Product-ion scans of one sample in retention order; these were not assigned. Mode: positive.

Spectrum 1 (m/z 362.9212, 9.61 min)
90.979 21
96.090 18
158.963 100
210.110 19
226.953 26
228.958 19
229.853 17
230.068 24
232.058 26
235.125 20

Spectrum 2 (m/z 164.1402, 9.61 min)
91.055 11
108.084 10
120.080 23
121.087 21
134.097 52
135.105 100
146.097 13
148.112 17
149.120 34
164.142 10

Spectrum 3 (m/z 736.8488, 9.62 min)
158.962 24
190.921 20
200.949 36
226.950 100
227.958 28
362.923 48
430.915 50
566.888 34
650.294 25
698.781 21

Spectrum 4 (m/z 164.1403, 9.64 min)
120.079 28
121.083 11
134.097 51
135.070 10
135.103 100
136.103 24
137.112 11
148.114 19
149.118 27
150.127 10

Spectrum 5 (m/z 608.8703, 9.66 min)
200.870 15
200.950 64
226.950 34
228.957 17
336.926 100
341.218 15
363.928 13
404.918 21
430.904 22
472.891 23

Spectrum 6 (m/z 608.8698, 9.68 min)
200.950 33
226.949 26
228.956 11
249.158 12
267.969 11
336.927 100
337.936 14
362.924 22
404.913 52
511.920 12

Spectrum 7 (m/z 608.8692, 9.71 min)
200.953 77
201.959 32
226.948 46
265.958 25
311.918 22
336.926 100
337.933 38
362.923 28
404.911 55
472.910 23

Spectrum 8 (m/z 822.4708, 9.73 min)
158.962 26
160.970 22
226.948 100
363.932 33
414.257 20
531.882 19
557.036 21
566.896 19
608.916 25
791.032 25

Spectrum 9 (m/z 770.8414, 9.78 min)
158.964 29
226.948 100
227.953 14
265.961 10
294.937 23
295.943 15
362.925 76
363.929 9
430.912 31
498.894 20

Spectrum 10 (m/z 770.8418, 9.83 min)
90.975 6
158.960 25
226.949 100
294.938 16
362.924 54
363.931 15
430.840 7
430.911 35
498.905 15
705.311 6

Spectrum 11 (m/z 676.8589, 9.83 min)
200.951 100
226.950 28
242.922 12
265.957 11
336.923 65
406.917 10
430.917 10
430.952 8
443.888 8
576.875 9

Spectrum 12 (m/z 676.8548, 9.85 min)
200.952 40
226.954 60
265.962 18
336.927 100
404.911 42
405.920 19
430.911 26
472.896 32
540.884 20
608.886 20

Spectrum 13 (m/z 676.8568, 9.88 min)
158.964 24
200.950 100
226.947 48
265.965 23
266.968 22
268.939 26
306.900 16
310.929 17
336.923 44
362.931 22

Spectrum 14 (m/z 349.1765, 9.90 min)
123.040 16
226.035 15
229.049 15
242.054 14
265.140 21
269.046 12
281.130 10
302.168 5
349.178 100

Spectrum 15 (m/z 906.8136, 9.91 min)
158.963 21
226.951 57
362.922 77
362.960 13
430.911 100
498.904 25
566.887 51
634.872 13
641.615 11
702.869 13

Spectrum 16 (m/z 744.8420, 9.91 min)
200.947 17
226.955 25
265.960 16
336.925 22
345.002 16
404.914 44
469.914 16
472.902 100
540.888 42
608.875 18

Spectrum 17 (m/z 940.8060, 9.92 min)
132.995 16
226.948 100
362.921 13
401.945 14
404.911 13
430.918 34
442.894 13
522.839 14
641.157 16
666.858 14

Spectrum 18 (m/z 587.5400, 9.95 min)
172.086 39
200.952 63
201.957 38
226.951 100
265.954 41
353.925 39
404.910 41
554.376 40
584.440 42
585.470 43

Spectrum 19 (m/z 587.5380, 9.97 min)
158.965 60
197.078 25
197.973 33
200.949 100
226.951 73
316.982 27
431.826 30
552.322 25
584.417 25
585.495 32

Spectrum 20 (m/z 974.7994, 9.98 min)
158.961 36
226.952 59
362.926 46
430.913 100
498.904 61
500.909 18
566.886 77
634.880 47
702.879 32
770.860 31

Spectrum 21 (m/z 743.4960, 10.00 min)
200.950 53
226.950 62
242.923 40
330.249 21
336.926 100
362.929 28
404.916 39
472.901 24
570.888 22
743.505 56

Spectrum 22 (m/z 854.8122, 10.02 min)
158.964 49
226.949 100
228.952 20
336.935 18
362.928 51
378.912 45
379.923 44
446.898 48
447.905 45
514.915 18

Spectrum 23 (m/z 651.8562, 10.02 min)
158.965 38
184.909 20
226.951 100
310.002 25
310.914 41
311.923 23
336.921 49
362.914 36
374.129 24
404.918 20

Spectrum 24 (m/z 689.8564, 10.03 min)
158.963 24
226.949 100
265.969 27
267.142 28
333.964 24
352.897 30
420.879 31
485.885 23
488.900 34
608.883 24

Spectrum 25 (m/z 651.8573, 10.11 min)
158.962 30
200.950 31
226.952 100
242.925 24
243.944 16
244.982 26
265.959 16
327.911 19
466.849 16
649.454 24

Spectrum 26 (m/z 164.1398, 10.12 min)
105.066 17
106.068 14
120.082 41
134.096 49
135.104 100
136.108 32
137.108 14
148.113 59
149.119 53
164.143 23

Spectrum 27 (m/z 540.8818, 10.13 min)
129.987 30
149.059 11
158.965 16
197.971 16
200.952 100
226.947 18
270.987 15
271.010 11
399.176 11
539.336 12

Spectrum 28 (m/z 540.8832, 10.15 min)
123.943 12
158.960 19
197.974 17
199.960 10
200.951 100
201.949 12
226.950 29
243.945 17
336.915 10
499.272 12

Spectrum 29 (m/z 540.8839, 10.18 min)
158.960 13
159.076 14
159.971 14
200.950 100
226.955 23
242.919 15
265.959 15
269.987 13
336.917 12
471.345 17

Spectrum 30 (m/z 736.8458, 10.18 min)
173.079 19
226.950 100
294.939 15
353.269 14
362.921 25
423.907 14
430.907 28
532.880 15
534.867 15
536.894 16

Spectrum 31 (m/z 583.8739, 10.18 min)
158.963 52
179.062 14
200.955 24
226.948 100
240.953 18
264.133 14
382.196 14
387.231 14
404.210 15
447.046 14

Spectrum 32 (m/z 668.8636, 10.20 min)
158.964 30
226.947 100
228.959 20
274.106 19
362.919 47
430.913 29
465.198 19
530.310 18
566.890 23
665.372 18

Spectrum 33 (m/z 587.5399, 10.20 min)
129.985 16
134.999 17
158.962 17
226.948 32
227.954 17
231.108 14
391.897 14
502.864 16
585.491 23
587.544 100

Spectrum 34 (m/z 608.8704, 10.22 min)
158.960 15
200.950 100
226.945 47
265.965 30
268.940 19
333.951 15
336.924 78
362.919 20
404.917 41
472.897 13

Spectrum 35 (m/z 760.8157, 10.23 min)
90.975 19
216.924 22
226.950 100
336.922 25
352.899 23
362.922 21
404.914 27
420.884 50
428.910 22
608.876 22

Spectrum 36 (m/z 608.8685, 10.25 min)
147.995 8
197.974 9
200.950 100
202.981 9
226.947 34
242.918 10
265.965 15
305.203 9
362.921 12
430.914 12

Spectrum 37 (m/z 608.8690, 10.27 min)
200.952 100
265.961 39
283.328 18
336.925 58
362.926 27
401.944 30
404.917 43
447.915 20
472.882 16
472.914 23

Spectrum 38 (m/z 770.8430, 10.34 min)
158.976 12
226.973 100
227.971 7
294.966 11
362.960 57
430.958 44
431.984 6
432.959 9
566.943 11
625.909 5

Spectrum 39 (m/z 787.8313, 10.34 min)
226.973 100
242.959 30
310.954 20
336.959 28
378.949 23
379.957 29
430.956 49
447.952 25
472.953 25
530.921 23

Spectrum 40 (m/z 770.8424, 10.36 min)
158.966 12
159.966 6
226.950 100
227.950 8
294.941 13
362.926 64
430.916 26
431.898 6
432.913 6
498.909 8

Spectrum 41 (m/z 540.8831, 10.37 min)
129.986 15
130.018 21
134.998 15
158.962 33
174.959 17
197.972 14
200.950 100
226.949 31
265.964 25
310.929 16

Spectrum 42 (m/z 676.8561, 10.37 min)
158.965 29
200.946 47
226.951 61
336.922 49
401.934 25
404.915 100
469.931 24
472.901 49
540.898 25
651.880 21

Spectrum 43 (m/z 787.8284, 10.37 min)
158.962 35
226.949 100
243.939 28
294.941 21
306.259 20
311.928 19
363.927 19
379.923 30
430.907 19
431.734 18

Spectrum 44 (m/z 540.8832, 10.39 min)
129.989 31
158.965 19
161.114 19
200.951 100
226.950 33
227.954 28
276.165 21
305.243 18
446.687 23
538.364 21

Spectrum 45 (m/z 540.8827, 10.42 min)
129.986 19
135.002 17
158.963 16
173.070 13
176.975 10
200.952 100
216.927 10
226.952 30
265.957 13
539.334 13

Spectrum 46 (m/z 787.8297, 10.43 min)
158.967 23
200.958 27
226.957 100
294.941 22
338.926 24
362.944 29
364.934 22
378.921 39
430.928 31
447.913 30

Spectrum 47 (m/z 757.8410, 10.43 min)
216.927 24
226.954 100
243.946 18
284.913 20
362.930 53
404.926 24
430.925 23
540.896 22
644.835 20
676.883 26

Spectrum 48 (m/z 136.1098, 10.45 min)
94.068 6
106.065 19
108.083 10
118.068 8
120.083 65
121.090 100
122.093 11
132.081 5
134.097 16
136.113 29

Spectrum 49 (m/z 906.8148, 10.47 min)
226.952 55
227.957 14
265.965 11
362.928 63
430.914 100
431.915 19
498.903 42
566.895 41
702.863 11
838.880 12

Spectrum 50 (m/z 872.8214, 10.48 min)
226.949 100
227.974 14
265.953 15
362.924 13
430.917 35
498.902 28
568.890 15
634.456 15
702.862 24
838.826 26

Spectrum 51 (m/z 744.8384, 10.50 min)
158.961 23
226.954 100
232.904 21
362.932 26
404.921 40
469.918 22
472.904 80
537.915 31
540.894 61
608.865 35

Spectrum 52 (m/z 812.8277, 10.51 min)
226.951 100
362.934 21
404.921 35
413.268 19
432.921 18
462.315 18
469.941 43
470.931 21
472.886 25
540.893 24

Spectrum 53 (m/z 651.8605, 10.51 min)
158.967 14
200.951 15
226.953 100
242.924 30
243.941 25
294.966 14
311.125 14
336.936 17
362.926 23
540.827 14

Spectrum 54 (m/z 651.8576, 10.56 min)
158.964 27
175.944 16
226.950 100
227.026 15
242.922 24
243.945 17
268.934 14
375.929 16
430.909 16
583.903 14

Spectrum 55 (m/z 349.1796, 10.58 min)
122.099 83
158.975 78
214.012 94
216.140 40
283.156 100
347.246 41

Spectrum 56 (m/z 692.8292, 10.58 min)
216.927 15
226.951 100
227.956 11
252.162 10
336.926 14
352.895 20
354.910 11
365.836 12
405.910 12
430.918 10

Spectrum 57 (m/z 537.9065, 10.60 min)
129.990 21
140.957 13
158.964 19
197.974 30
200.953 100
226.952 19
265.964 20
299.345 16
299.923 14
379.798 16

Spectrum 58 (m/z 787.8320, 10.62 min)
158.959 28
200.953 21
226.953 100
243.947 21
294.945 37
311.925 23
362.931 35
379.911 25
447.908 33
469.917 20

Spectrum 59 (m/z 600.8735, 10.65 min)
226.961 100
227.969 20
257.938 22
264.944 21
284.932 24
295.015 24
328.910 31
362.943 64
430.936 88
564.874 21

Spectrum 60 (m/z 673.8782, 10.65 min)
129.990 30
158.968 27
200.961 100
226.963 98
265.974 66
294.962 35
310.938 21
336.947 37
362.946 29
404.935 29

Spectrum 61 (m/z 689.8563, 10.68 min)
158.984 34
226.985 100
265.999 29
294.982 33
337.036 22
420.955 24
429.355 20
430.976 22
469.981 22
608.971 30

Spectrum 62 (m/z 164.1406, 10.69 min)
54.992 12
106.081 11
120.102 18
121.105 16
134.119 75
135.126 100
136.131 11
148.136 28
149.147 19
150.145 11

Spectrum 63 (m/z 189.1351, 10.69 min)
117.073 14
130.097 10
134.119 100
146.115 11
148.138 13
149.146 68
150.150 13
161.149 11
173.141 14
174.158 12

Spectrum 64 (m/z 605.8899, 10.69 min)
130.011 24
131.017 13
158.987 20
198.003 16
200.986 100
226.992 28
235.173 19
266.007 30
335.047 16
336.985 22

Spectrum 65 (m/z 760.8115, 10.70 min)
200.988 31
216.965 34
226.991 100
294.986 25
336.979 34
352.955 49
362.983 45
404.980 35
420.952 30
430.987 27

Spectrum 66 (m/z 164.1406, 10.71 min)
107.085 14
107.100 6
120.094 25
121.100 8
131.085 7
134.110 56
135.118 100
136.121 13
148.125 17
149.134 21

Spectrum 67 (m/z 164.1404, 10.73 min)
91.062 11
106.072 9
108.096 9
120.087 8
121.092 10
123.092 7
134.102 62
135.110 100
148.120 19
149.121 22

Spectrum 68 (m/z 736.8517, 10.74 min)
226.960 100
362.942 22
382.058 15
430.935 40
431.936 15
498.920 33
563.368 17
566.915 23
634.896 19
735.076 15

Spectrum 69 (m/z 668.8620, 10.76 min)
158.965 20
226.950 100
227.961 23
265.961 14
294.943 20
362.929 36
430.919 29
431.922 19
498.905 16
566.905 25

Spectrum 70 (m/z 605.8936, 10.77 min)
129.987 13
158.964 24
200.954 81
209.121 14
226.953 41
265.963 100
294.320 14
377.303 18
443.928 18
603.439 22

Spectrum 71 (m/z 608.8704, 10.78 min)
158.965 27
200.952 46
226.950 28
265.963 26
336.929 100
362.928 19
362.959 20
404.911 18
405.926 24
430.911 26

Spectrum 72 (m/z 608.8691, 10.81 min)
158.961 34
200.951 85
226.952 50
265.959 61
266.983 16
305.105 15
336.927 100
362.922 40
404.919 40
447.915 26

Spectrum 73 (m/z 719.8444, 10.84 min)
158.963 29
226.952 100
243.945 28
336.931 19
362.926 30
379.119 18
401.937 23
404.913 22
428.952 19
447.902 19

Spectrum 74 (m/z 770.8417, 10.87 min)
226.949 62
294.935 19
362.924 68
430.909 100
498.903 49
499.909 11
566.897 21
634.872 15
635.870 14
770.852 13

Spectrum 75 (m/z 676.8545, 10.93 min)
200.952 36
226.950 100
265.959 40
333.953 27
336.923 82
401.943 45
404.912 66
430.911 27
472.895 72
540.891 33

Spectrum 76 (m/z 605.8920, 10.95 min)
129.986 11
200.948 100
226.950 36
227.954 13
265.961 44
295.935 9
297.986 10
302.926 9
372.118 10
603.549 9

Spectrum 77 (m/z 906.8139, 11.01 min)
158.963 42
226.951 71
362.927 38
430.915 70
498.902 51
566.889 41
634.883 98
702.867 100
703.846 26
770.859 39

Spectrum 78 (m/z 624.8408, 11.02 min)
135.049 18
158.965 28
200.952 28
216.919 54
226.951 100
265.970 26
353.081 18
366.892 29
404.908 23
521.591 19

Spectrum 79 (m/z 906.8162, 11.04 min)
226.951 51
227.951 13
294.938 21
362.931 35
430.916 100
431.923 10
498.908 32
566.896 42
634.885 14
702.875 14

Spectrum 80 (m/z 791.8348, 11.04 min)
129.985 19
158.962 24
226.954 100
265.956 24
336.924 47
362.938 35
430.909 18
469.926 19
540.883 23
702.881 24

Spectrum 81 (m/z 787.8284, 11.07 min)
226.954 100
362.921 39
363.925 20
377.029 20
378.898 34
379.968 24
430.904 28
498.902 29
514.896 25
649.442 20

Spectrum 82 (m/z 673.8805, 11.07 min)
149.021 29
158.963 47
197.982 22
200.951 100
226.951 91
265.963 47
333.954 25
336.927 56
362.931 37
475.254 20

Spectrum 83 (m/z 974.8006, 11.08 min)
226.949 62
362.922 46
430.915 100
431.917 19
432.923 20
498.904 82
566.887 75
634.873 39
702.865 27
906.835 16

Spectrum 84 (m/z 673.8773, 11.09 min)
200.951 26
226.949 100
242.922 17
265.962 34
266.960 10
336.926 38
336.970 13
437.184 11
582.895 11
671.797 10

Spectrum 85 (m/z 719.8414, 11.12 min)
158.961 33
174.957 21
200.956 28
226.951 100
242.932 20
243.941 37
310.932 29
352.904 21
362.927 20
430.913 38

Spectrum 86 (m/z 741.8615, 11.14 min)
158.964 36
200.949 96
226.949 100
242.928 30
333.947 27
336.933 43
362.923 61
404.911 29
430.923 25
472.904 41

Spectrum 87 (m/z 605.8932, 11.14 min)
129.988 22
185.921 13
200.950 100
226.947 52
265.102 13
265.964 50
265.997 12
266.984 13
336.923 24
569.344 12

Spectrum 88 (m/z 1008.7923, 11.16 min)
226.953 100
266.977 15
362.929 20
426.151 16
430.900 16
447.884 17
462.863 14
469.907 13
566.889 24
926.956 18

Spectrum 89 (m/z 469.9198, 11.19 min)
90.977 17
129.902 14
129.987 100
140.961 13
158.962 36
197.970 22
200.950 26
399.214 12
403.248 12
445.274 12

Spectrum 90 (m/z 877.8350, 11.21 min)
226.950 100
265.959 47
362.927 61
401.939 34
404.911 51
430.909 46
469.923 35
472.897 75
498.891 41
540.902 42

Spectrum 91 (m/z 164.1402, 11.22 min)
119.075 12
120.080 45
121.086 11
134.096 100
135.060 11
135.103 61
136.105 12
148.110 34
149.117 27
164.142 13

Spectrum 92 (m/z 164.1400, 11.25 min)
93.061 7
120.081 31
121.085 8
134.095 30
135.103 100
136.108 20
139.060 7
148.111 17
149.117 20
164.139 22

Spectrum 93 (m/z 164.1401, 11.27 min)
105.069 12
118.065 13
131.072 13
134.095 62
135.103 100
136.108 29
145.100 12
148.111 23
149.117 29
164.142 17

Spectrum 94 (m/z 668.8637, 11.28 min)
158.961 43
226.949 100
265.964 15
294.943 23
336.932 23
362.925 57
430.911 54
498.902 21
566.894 26
634.866 22

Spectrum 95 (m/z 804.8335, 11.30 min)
158.958 36
226.951 100
362.927 37
430.912 59
466.382 17
498.904 18
566.888 17
689.571 20
702.864 33
770.855 52

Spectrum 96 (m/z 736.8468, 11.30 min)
158.963 17
226.951 90
277.214 16
362.927 81
430.910 100
498.910 21
566.872 35
634.876 20
702.423 18
702.863 26

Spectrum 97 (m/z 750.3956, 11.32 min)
151.136 8
226.950 12
362.924 9
430.916 10
461.880 8
709.380 100
710.382 61
711.383 39
712.378 18
713.391 8

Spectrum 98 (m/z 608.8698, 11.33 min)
158.963 25
200.950 45
226.950 60
265.962 27
268.937 18
336.929 100
362.932 19
379.921 17
401.952 19
404.917 23

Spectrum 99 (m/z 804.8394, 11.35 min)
158.965 31
226.950 100
362.924 85
404.919 16
430.912 74
465.240 15
498.898 19
498.971 16
566.891 22
702.873 20

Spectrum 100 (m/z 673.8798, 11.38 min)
129.984 19
158.963 33
200.951 43
226.949 100
265.959 52
294.936 15
336.925 44
362.922 17
404.909 16
447.897 20

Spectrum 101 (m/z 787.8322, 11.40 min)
226.951 100
242.944 14
265.962 16
362.926 45
378.907 28
379.917 15
430.914 20
447.910 25
537.909 15
540.904 23

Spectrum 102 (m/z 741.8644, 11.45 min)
176.979 16
200.949 29
226.950 100
265.964 62
266.975 17
336.927 64
362.927 27
407.971 20
472.896 19
739.651 18

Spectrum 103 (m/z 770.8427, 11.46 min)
158.965 18
226.950 100
227.948 7
265.963 7
294.934 13
362.925 53
430.912 24
431.919 10
498.901 10
566.877 11

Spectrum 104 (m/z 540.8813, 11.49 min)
129.986 19
135.003 18
158.960 43
176.940 18
200.952 100
201.958 24
226.951 44
263.004 18
265.970 19
336.916 19

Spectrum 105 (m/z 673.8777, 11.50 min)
149.022 22
158.962 33
200.953 49
226.952 100
265.962 72
294.939 38
336.923 30
362.932 22
453.172 21
647.876 22

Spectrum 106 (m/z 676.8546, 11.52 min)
200.958 46
226.964 65
265.970 53
294.948 38
336.941 100
362.942 30
401.950 41
404.932 53
472.918 30
540.929 29

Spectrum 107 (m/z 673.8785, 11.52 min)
149.030 55
158.974 18
200.960 42
226.959 100
227.967 18
265.971 65
266.974 21
268.952 20
336.943 25
447.927 18

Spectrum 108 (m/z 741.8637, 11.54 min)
200.974 30
226.975 100
265.991 24
294.972 25
333.990 25
336.964 64
362.974 56
379.970 22
401.984 25
404.964 41

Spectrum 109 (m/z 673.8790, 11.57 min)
130.005 24
150.048 14
158.985 49
197.991 15
200.976 48
226.982 100
265.994 55
336.973 50
467.152 19
601.625 14

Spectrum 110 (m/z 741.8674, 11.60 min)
158.972 57
226.962 79
227.968 19
265.976 100
294.958 35
336.945 78
362.950 19
401.953 24
405.951 25
430.948 22

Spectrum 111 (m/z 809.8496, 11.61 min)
150.135 34
158.972 29
226.964 100
265.974 47
336.943 22
362.947 24
378.919 22
404.938 48
430.943 36
472.932 24

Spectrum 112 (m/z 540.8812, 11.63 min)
200.956 100
226.956 56
265.970 46
268.952 17
270.987 17
336.933 41
430.911 16
538.414 17
539.285 15
539.327 19

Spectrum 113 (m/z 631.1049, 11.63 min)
144.895 4
158.967 22
195.996 4
226.814 4
226.955 100
333.959 4
362.930 12
367.151 4
430.919 5
629.564 5

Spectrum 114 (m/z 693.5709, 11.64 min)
158.967 49
216.925 71
218.928 18
226.952 100
294.943 19
352.909 39
421.902 18
430.995 32
431.379 17
502.905 19

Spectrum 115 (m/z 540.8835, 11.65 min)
129.986 21
158.959 28
200.951 100
202.957 33
226.948 50
265.965 26
266.959 20
267.083 18
329.255 21
538.582 18

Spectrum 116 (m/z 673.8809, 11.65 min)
200.951 100
226.950 80
242.922 19
265.960 81
266.967 15
303.147 19
317.184 15
336.927 21
338.917 17
404.922 21

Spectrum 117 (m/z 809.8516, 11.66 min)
226.949 100
265.964 52
268.934 21
336.929 36
362.928 30
401.934 25
404.911 30
430.910 27
469.916 27
472.904 39

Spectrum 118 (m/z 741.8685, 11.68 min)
158.964 21
200.952 32
226.951 100
228.955 16
265.961 44
336.923 33
362.932 35
404.920 18
430.917 27
469.927 53

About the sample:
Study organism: Scleractinia
Instrument: maXis
Preparation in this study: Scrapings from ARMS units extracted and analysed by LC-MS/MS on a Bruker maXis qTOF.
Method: maXis qTOF LC-MS
Setting: coral reef with pH gradient, Papua New Guinea
Material: ARMS unit scrapings
Dataset: Papua New Guinea pH gradient ARMS
